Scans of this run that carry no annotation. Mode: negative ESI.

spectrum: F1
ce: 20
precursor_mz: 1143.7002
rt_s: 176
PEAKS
102.014 <11>; 333.271 <24>; 349.260 <13>; 351.280 <12>; 393.293 <21>
467.333 <100>; 468.311 <20>; 468.352 <65>; 527.363 <35>; 528.368 <16>
572.320 <12>; 628.295 <11>; 659.272 <15>; 967.336 <13>

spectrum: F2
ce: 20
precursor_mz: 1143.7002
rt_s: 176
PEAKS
176.812 <100>; 333.294 <46>; 468.349 <46>; 528.371 <40>; 571.346 <40>
656.392 <40>

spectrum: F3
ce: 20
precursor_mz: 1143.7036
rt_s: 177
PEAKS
101.015 <10>; 297.079 <17>; 309.283 <23>; 333.279 <53>; 334.272 <13>
347.080 <29>; 351.294 <51>; 352.291 <17>; 369.281 <30>; 467.337 <100>
468.345 <46>; 482.395 <28>; 527.366 <68>; 528.346 <20>; 529.385 <16>
571.369 <17>; 1052.144 <35>; 1090.920 <25>; 1137.489 <9>; 1138.139 <17>
1143.690 <63>

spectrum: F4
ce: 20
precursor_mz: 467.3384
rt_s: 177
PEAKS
100.935 <4>; 247.165 <11>; 283.967 <3>; 291.281 <9>; 292.275 <10>
307.304 <37>; 308.295 <9>; 308.319 <5>; 309.274 <8>; 325.180 <5>
333.274 <100>; 333.306 <13>; 334.270 <27>

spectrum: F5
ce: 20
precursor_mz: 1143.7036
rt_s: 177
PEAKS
215.217 <20>; 251.994 <21>; 334.283 <54>; 467.329 <33>; 468.318 <44>
468.355 <16>; 470.332 <19>; 493.017 <18>; 527.343 <100>

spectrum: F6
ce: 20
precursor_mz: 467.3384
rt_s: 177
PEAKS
108.020 <6>; 108.028 <9>; 236.115 <2>; 289.289 <3>; 291.291 <5>
307.290 <15>; 307.311 <10>; 308.286 <2>; 333.253 <47>; 333.279 <100>
333.345 <3>; 333.401 <2>; 334.279 <17>; 335.272 <4>; 351.300 <4>

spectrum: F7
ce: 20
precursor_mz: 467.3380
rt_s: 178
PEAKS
130.001 <9>; 133.846 <23>; 160.170 <4>; 190.165 <4>; 191.020 <4>
291.271 <5>; 292.281 <5>; 307.298 <34>; 308.305 <12>; 309.286 <7>
333.243 <5>; 333.266 <63>; 333.284 <100>; 334.282 <19>; 335.285 <12>
351.287 <6>; 432.788 <5>

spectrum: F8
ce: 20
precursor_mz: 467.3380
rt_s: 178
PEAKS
108.028 <10>; 140.920 <8>; 292.277 <13>; 307.303 <57>; 308.303 <36>
310.263 <13>; 333.245 <14>; 333.275 <100>; 334.290 <89>; 334.392 <14>
408.331 <24>

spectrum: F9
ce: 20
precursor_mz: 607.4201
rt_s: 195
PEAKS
132.126 <75>; 193.064 <100>

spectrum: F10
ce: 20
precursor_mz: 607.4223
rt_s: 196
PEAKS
175.241 <100>

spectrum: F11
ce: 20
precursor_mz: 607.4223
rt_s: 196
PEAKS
179.345 <100>

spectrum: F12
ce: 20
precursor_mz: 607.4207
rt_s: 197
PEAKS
136.373 <40>; 175.350 <56>; 182.999 <100>; 343.505 <29>; 607.421 <49>

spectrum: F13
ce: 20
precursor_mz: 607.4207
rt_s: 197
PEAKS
105.313 <100>

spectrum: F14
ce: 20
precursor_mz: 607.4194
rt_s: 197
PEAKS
100.673 <100>; 129.288 <45>; 142.680 <55>

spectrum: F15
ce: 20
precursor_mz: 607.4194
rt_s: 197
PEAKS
180.839 <100>; 323.660 <100>; 398.612 <100>

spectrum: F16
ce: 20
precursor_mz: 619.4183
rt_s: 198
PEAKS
577.386 <100>

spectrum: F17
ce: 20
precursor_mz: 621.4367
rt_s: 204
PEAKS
185.150 <100>

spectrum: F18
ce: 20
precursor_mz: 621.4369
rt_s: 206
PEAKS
179.035 <100>

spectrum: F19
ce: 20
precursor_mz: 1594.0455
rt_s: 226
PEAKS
250.588 <3>; 277.178 <2>; 277.218 <69>; 278.229 <11>; 323.520 <3>
399.053 <22>; 513.304 <16>; 513.326 <8>; 773.493 <8>; 773.538 <16>
774.536 <19>; 819.532 <100>; 820.527 <58>; 906.944 <10>; 1056.141 <3>
1087.674 <4>; 1361.026 <2>; 1386.410 <3>; 1418.406 <2>; 1504.380 <2>
1538.733 <22>; 1543.310 <2>; 1548.055 <5>; 1549.050 <3>

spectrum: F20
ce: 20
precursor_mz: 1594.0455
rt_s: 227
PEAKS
235.088 <3>; 277.129 <3>; 277.210 <74>; 278.222 <11>; 329.296 <3>
341.301 <2>; 513.305 <9>; 514.346 <5>; 773.517 <43>; 773.982 <6>
774.534 <6>; 775.556 <2>; 806.425 <2>; 818.477 <7>; 819.532 <100>
820.462 <3>; 820.529 <28>; 1549.060 <7>

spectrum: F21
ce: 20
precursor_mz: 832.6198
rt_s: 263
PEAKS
101.024 <27>; 119.041 <23>; 179.054 <49>; 207.902 <21>; 277.219 <81>
278.224 <59>; 279.230 <24>; 282.236 <35>; 327.294 <20>; 329.900 <19>
480.298 <48>; 767.555 <19>; 771.547 <22>; 772.513 <19>; 772.570 <34>
786.605 <100>; 787.582 <61>; 788.567 <23>; 788.600 <20>; 788.647 <19>

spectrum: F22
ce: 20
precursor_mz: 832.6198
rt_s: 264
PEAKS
277.209 <57>; 278.228 <33>; 279.225 <27>; 283.276 <15>; 311.239 <35>
382.334 <14>; 606.543 <20>; 741.377 <20>; 770.532 <14>; 771.547 <14>
772.556 <20>; 786.593 <24>; 786.636 <30>; 787.633 <100>

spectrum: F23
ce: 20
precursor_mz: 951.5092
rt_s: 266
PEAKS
481.130 <1>; 482.166 <1>; 483.159 <1>; 495.194 <1>; 540.167 <23>
541.168 <10>; 542.169 <3>; 551.190 <4>; 553.177 <5>; 554.181 <15>
555.189 <47>; 556.189 <18>; 557.176 <5>; 557.204 <6>; 568.195 <3>
594.172 <1>; 595.189 <1>; 596.181 <5>; 612.213 <2>; 626.207 <10>
627.203 <11>; 628.205 <7>; 629.220 <3>; 905.504 <5>; 906.515 <7>
907.479 <2>; 907.527 <3>; 908.555 <2>; 951.515 <100>

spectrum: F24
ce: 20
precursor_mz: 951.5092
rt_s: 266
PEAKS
482.151 <1>; 497.187 <1>; 540.166 <20>; 541.168 <8>; 542.166 <5>
550.192 <1>; 551.199 <2>; 552.199 <1>; 553.174 <5>; 554.180 <14>
555.188 <39>; 555.440 <1>; 556.190 <18>; 557.185 <9>; 568.211 <1>
569.196 <2>; 594.177 <1>; 595.172 <1>; 596.190 <1>; 609.188 <1>
611.382 <1>; 626.208 <12>; 626.389 <2>; 627.179 <3>; 627.210 <7>
628.206 <6>; 629.216 <1>; 829.479 <1>; 905.504 <10>; 906.509 <5>
907.512 <5>; 908.544 <1>; 951.514 <100>

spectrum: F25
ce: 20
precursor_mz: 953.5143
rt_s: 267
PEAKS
481.159 <2>; 482.154 <1>; 483.160 <1>; 495.166 <2>; 496.172 <2>
497.181 <2>; 498.189 <2>; 499.201 <1>; 539.168 <2>; 540.163 <19>
541.168 <20>; 542.169 <12>; 543.178 <2>; 544.174 <2>; 550.188 <1>
551.196 <2>; 552.196 <2>; 553.192 <3>; 554.180 <20>; 555.187 <47>
556.192 <43>; 557.190 <21>; 558.188 <5>; 569.203 <2>; 626.204 <9>
627.205 <13>; 628.211 <13>; 629.205 <5>; 630.237 <2>; 905.508 <5>
906.509 <11>; 907.508 <9>; 908.508 <8>; 909.513 <2>; 951.511 <52>
953.513 <100>

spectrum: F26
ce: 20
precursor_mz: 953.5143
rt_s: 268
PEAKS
482.158 <2>; 495.158 <2>; 496.174 <3>; 497.174 <3>; 498.184 <2>
523.177 <3>; 524.185 <2>; 525.136 <2>; 540.162 <18>; 541.166 <21>
542.165 <12>; 543.171 <3>; 551.195 <3>; 552.195 <4>; 553.176 <6>
554.180 <18>; 554.280 <2>; 555.184 <42>; 556.189 <41>; 557.187 <24>
558.190 <5>; 569.197 <2>; 595.185 <2>; 597.182 <2>; 626.199 <6>
627.206 <11>; 628.207 <14>; 629.211 <6>; 630.215 <2>; 905.500 <7>
906.508 <15>; 907.516 <9>; 908.512 <5>; 909.521 <2>; 951.513 <53>
953.512 <100>

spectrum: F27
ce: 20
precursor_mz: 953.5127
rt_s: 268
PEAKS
481.159 <2>; 482.164 <2>; 483.157 <1>; 495.169 <1>; 496.170 <2>
497.179 <3>; 498.183 <2>; 523.166 <1>; 539.155 <1>; 540.165 <19>
541.167 <17>; 542.166 <10>; 543.166 <2>; 550.189 <2>; 551.195 <3>
552.192 <3>; 553.176 <6>; 554.182 <15>; 555.186 <45>; 556.188 <39>
557.187 <20>; 558.186 <6>; 568.196 <1>; 569.194 <1>; 626.203 <8>
627.204 <15>; 628.210 <12>; 629.213 <6>; 630.207 <3>; 905.500 <5>
906.507 <11>; 907.507 <11>; 908.519 <5>; 909.519 <3>; 951.511 <51>
953.514 <100>

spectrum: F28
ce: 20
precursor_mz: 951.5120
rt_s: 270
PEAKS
481.145 <1>; 482.154 <1>; 497.178 <2>; 540.165 <18>; 541.166 <9>
542.167 <4>; 550.190 <2>; 551.189 <3>; 552.196 <2>; 553.178 <3>
554.180 <18>; 555.188 <46>; 556.190 <21>; 557.192 <8>; 568.201 <1>
569.198 <1>; 596.190 <1>; 626.201 <9>; 627.206 <9>; 628.209 <8>
629.219 <1>; 905.508 <10>; 906.509 <9>; 907.510 <6>; 908.535 <1>
951.512 <100>

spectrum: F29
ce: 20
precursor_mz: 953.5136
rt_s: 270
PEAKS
481.150 <1>; 482.155 <1>; 495.173 <1>; 497.181 <3>; 540.162 <17>
541.168 <14>; 542.160 <9>; 543.167 <3>; 550.173 <2>; 551.178 <1>
552.201 <2>; 553.177 <5>; 554.179 <15>; 555.184 <43>; 556.188 <39>
557.188 <22>; 558.191 <5>; 568.189 <1>; 569.189 <2>; 594.175 <1>
596.191 <2>; 610.191 <1>; 612.206 <2>; 626.204 <7>; 627.202 <12>
628.207 <11>; 629.214 <5>; 630.211 <1>; 905.499 <6>; 906.509 <12>
906.717 <1>; 907.515 <10>; 908.519 <6>; 909.532 <2>; 951.510 <55>
953.513 <100>

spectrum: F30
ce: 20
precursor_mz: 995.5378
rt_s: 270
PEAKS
270.126 <3>; 482.673 <2>; 497.197 <1>; 510.153 <1>; 524.707 <2>
553.169 <2>; 554.165 <2>; 554.205 <1>; 570.201 <1>; 582.203 <2>
583.174 <6>; 584.193 <4>; 585.159 <1>; 585.192 <2>; 585.251 <1>
597.221 <4>; 599.222 <3>; 600.225 <3>; 625.169 <2>; 625.199 <2>
627.201 <2>; 670.225 <2>; 671.237 <7>; 672.209 <2>; 672.249 <3>
862.461 <2>; 871.029 <1>; 909.491 <3>; 949.535 <8>; 950.467 <1>
950.539 <2>; 951.532 <4>; 952.539 <1>; 953.549 <1>; 980.174 <1>
995.535 <100>

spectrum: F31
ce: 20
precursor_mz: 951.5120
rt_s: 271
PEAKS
481.151 <1>; 495.162 <1>; 496.170 <1>; 497.183 <1>; 498.183 <1>
523.162 <1>; 524.164 <1>; 540.167 <20>; 541.169 <8>; 542.166 <2>
550.189 <1>; 551.193 <2>; 553.169 <3>; 554.176 <13>; 555.188 <41>
556.189 <20>; 557.189 <6>; 567.184 <1>; 568.195 <1>; 596.184 <1>
613.192 <1>; 626.202 <8>; 627.209 <9>; 628.216 <7>; 629.213 <2>
905.504 <9>; 906.516 <7>; 907.511 <5>; 908.521 <2>; 951.510 <100>

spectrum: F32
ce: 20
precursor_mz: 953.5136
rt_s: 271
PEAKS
481.151 <2>; 482.150 <2>; 483.172 <2>; 497.186 <2>; 523.162 <1>
540.161 <20>; 541.168 <21>; 542.166 <10>; 543.169 <3>; 551.194 <4>
552.184 <2>; 552.207 <3>; 553.177 <4>; 554.178 <15>; 555.185 <46>
556.189 <41>; 557.190 <23>; 558.191 <4>; 568.194 <2>; 569.197 <2>
570.200 <2>; 596.192 <2>; 597.189 <2>; 602.641 <2>; 626.199 <7>
627.202 <15>; 628.211 <14>; 629.215 <5>; 630.223 <2>; 905.503 <5>
906.502 <13>; 907.510 <11>; 908.516 <4>; 909.525 <4>; 951.512 <58>
953.515 <100>

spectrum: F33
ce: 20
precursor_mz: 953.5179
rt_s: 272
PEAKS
481.151 <3>; 483.149 <2>; 495.181 <2>; 496.171 <2>; 498.190 <2>
525.160 <2>; 540.163 <22>; 541.169 <20>; 542.164 <11>; 543.183 <3>
551.193 <7>; 552.195 <3>; 553.182 <5>; 554.180 <20>; 555.190 <50>
556.192 <44>; 556.323 <3>; 557.191 <24>; 558.185 <5>; 559.179 <2>
595.179 <1>; 626.203 <7>; 627.210 <13>; 627.352 <2>; 628.206 <10>
629.192 <4>; 629.221 <5>; 630.208 <2>; 905.506 <6>; 906.494 <15>
907.511 <11>; 908.512 <7>; 909.506 <2>; 951.512 <58>; 951.844 <2>
953.514 <100>

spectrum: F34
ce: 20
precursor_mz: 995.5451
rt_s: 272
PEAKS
495.174 <1>; 510.151 <1>; 525.151 <1>; 552.182 <1>; 553.182 <3>
554.182 <1>; 555.185 <2>; 557.172 <1>; 568.673 <2>; 580.225 <1>
581.228 <1>; 583.190 <5>; 584.182 <7>; 585.184 <1>; 599.232 <6>
600.165 <1>; 600.224 <1>; 600.287 <1>; 601.221 <1>; 627.225 <1>
646.320 <1>; 662.108 <1>; 663.525 <1>; 670.234 <2>; 671.241 <5>
672.213 <3>; 747.481 <1>; 764.858 <1>; 862.471 <1>; 903.479 <1>
905.546 <1>; 936.558 <1>; 949.532 <7>; 950.496 <1>; 953.538 <2>
995.537 <100>

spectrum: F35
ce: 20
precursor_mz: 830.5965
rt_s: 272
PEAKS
152.993 <5>; 168.047 <2>; 279.194 <3>; 279.229 <43>; 279.254 <2>
280.245 <3>; 281.248 <100>; 282.248 <15>; 504.319 <2>; 504.672 <2>
578.741 <6>; 590.198 <3>; 699.476 <2>; 725.465 <10>; 764.704 <2>
768.529 <3>; 769.556 <6>; 770.568 <52>; 771.577 <35>; 772.583 <6>
773.599 <3>; 830.586 <14>

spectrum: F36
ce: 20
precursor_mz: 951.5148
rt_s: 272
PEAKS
483.146 <1>; 495.179 <1>; 496.157 <1>; 497.181 <2>; 523.159 <2>
540.135 <5>; 540.165 <14>; 540.350 <1>; 541.161 <10>; 542.163 <2>
550.177 <2>; 551.185 <2>; 553.167 <3>; 554.180 <16>; 555.187 <37>
555.471 <1>; 556.188 <16>; 557.197 <6>; 558.143 <1>; 568.202 <1>
569.202 <1>; 595.207 <1>; 597.193 <1>; 609.202 <1>; 613.205 <1>
618.329 <1>; 626.200 <9>; 627.210 <6>; 628.210 <4>; 629.222 <1>
830.484 <1>; 905.501 <10>; 906.518 <7>; 907.516 <6>; 908.508 <2>
951.512 <100>

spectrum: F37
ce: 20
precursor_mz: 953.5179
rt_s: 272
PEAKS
481.142 <2>; 482.159 <2>; 497.179 <2>; 499.188 <2>; 540.166 <16>
540.195 <4>; 541.164 <21>; 542.173 <12>; 543.174 <1>; 551.206 <3>
552.202 <2>; 553.174 <2>; 554.191 <14>; 555.189 <36>; 556.189 <38>
557.187 <21>; 558.187 <4>; 559.200 <2>; 567.200 <2>; 570.213 <2>
610.198 <2>; 617.200 <2>; 626.208 <4>; 627.201 <16>; 628.208 <10>
628.321 <4>; 629.211 <4>; 631.236 <1>; 874.510 <2>; 905.505 <5>
906.509 <12>; 907.516 <11>; 908.511 <4>; 909.508 <2>; 951.510 <60>
953.514 <100>

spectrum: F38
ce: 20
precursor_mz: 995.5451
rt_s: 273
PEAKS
162.924 <3>; 195.185 <2>; 539.158 <1>; 544.186 <3>; 550.168 <2>
551.179 <4>; 552.171 <4>; 553.160 <3>; 554.201 <2>; 555.191 <6>
556.169 <1>; 556.199 <4>; 556.356 <1>; 556.421 <1>; 567.176 <1>
570.552 <2>; 583.183 <5>; 584.184 <4>; 597.197 <4>; 600.219 <2>
611.176 <2>; 612.213 <1>; 624.232 <2>; 625.163 <3>; 626.163 <2>
626.213 <5>; 670.242 <6>; 673.233 <3>; 674.242 <3>; 890.469 <2>
908.532 <2>; 909.496 <2>; 950.535 <2>; 951.578 <3>; 952.548 <2>
995.538 <100>

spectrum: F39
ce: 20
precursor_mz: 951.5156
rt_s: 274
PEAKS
231.166 <1>; 479.151 <2>; 497.165 <1>; 497.194 <1>; 498.188 <2>
540.161 <12>; 540.208 <4>; 541.180 <18>; 542.159 <11>; 542.244 <1>
550.189 <1>; 553.171 <2>; 554.177 <17>; 555.187 <39>; 556.192 <21>
556.501 <4>; 557.179 <10>; 557.202 <5>; 567.183 <2>; 594.171 <1>
596.200 <2>; 626.204 <9>; 627.206 <6>; 627.235 <2>; 628.204 <5>
628.246 <1>; 629.205 <1>; 863.720 <2>; 905.437 <2>; 905.512 <5>
905.628 <5>; 906.524 <6>; 907.458 <1>; 907.537 <3>; 949.496 <1>
951.511 <100>

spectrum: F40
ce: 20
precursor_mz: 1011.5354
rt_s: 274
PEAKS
396.059 <1>; 513.094 <2>; 526.155 <7>; 527.139 <4>; 528.147 <1>
529.202 <2>; 542.175 <1>; 552.170 <1>; 567.170 <1>; 568.164 <3>
585.227 <2>; 586.111 <1>; 586.165 <4>; 599.180 <29>; 599.354 <2>
600.179 <17>; 601.180 <6>; 614.219 <1>; 614.453 <2>; 615.207 <6>
642.207 <1>; 643.189 <1>; 674.226 <1>; 686.219 <2>; 687.232 <6>
687.604 <1>; 688.239 <2>; 703.294 <1>; 791.462 <1>; 878.470 <7>
879.489 <5>; 880.500 <4>; 923.475 <2>; 967.521 <1>; 967.569 <1>
1011.530 <100>

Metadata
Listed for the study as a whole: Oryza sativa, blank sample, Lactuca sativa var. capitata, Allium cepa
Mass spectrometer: Waters Xevo G2 Q-Tof
Sample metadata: tissue: leaf, stem; growth med: soil (promix and vermiculite); organism: Sesamum indicum
Data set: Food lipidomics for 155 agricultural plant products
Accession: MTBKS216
